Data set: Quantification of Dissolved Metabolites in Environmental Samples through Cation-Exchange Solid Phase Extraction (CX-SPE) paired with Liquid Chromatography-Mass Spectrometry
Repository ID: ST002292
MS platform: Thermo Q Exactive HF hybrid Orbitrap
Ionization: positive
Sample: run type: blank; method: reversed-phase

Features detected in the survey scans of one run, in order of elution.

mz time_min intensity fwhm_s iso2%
222.112 1.01 2.6e5 2 -
188.563 1.01 2.4e5 17 -
143.068 1.01 2.2e5 2 -
108.081 1.01 2.0e5 7 -
182.056 1.01 1.3e5 2 -
194.081 1.01 1.2e5 3 -
145.000 1.01 9.9e4 26 -
230.139 1.01 8.4e4 6 -
103.076 1.01 6.9e4 2 -
218.175 1.01 6.4e4 2 -
101.071 1.01 1.3e5 3 -
106.066 1.01 1.1e5 4 -
452.959 1.01 9.5e4 4 -
169.032 1.01 8.6e4 2 -
231.105 1.01 6.7e4 3 -
396.968 1.01 6.5e4 4 -
124.041 1.01 6.5e4 6 -
404.026 1.01 6.3e4 4 -
206.093 1.01 6.1e4 2 -
156.102 1.02 2.3e5 3 -
141.102 1.02 1.0e5 5 -
339.977 1.02 8.6e4 4 -
167.090 1.02 7.9e4 5 -
336.974 1.02 7.2e4 4 -
111.541 1.02 6.4e4 15 -
131.547 1.02 6.0e4 3 -
444.003 1.02 5.9e4 3 -
317.996 1.02 3.4e5 4 -
228.032 1.02 1.1e5 2 -
349.962 1.02 1.0e5 4 -
302.488 1.02 1.0e5 3 -
400.038 1.02 8.4e4 3 -
164.092 1.02 8.2e4 2 -
120.039 1.02 7.3e4 3 -
156.077 1.02 6.6e4 2 -
326.994 1.02 6.1e4 4 -
101.060 1.03 4.3e5 5 -
127.087 1.03 3.1e5 2 -
324.997 1.03 1.6e5 4 -
93.045 1.03 1.3e5 2 -
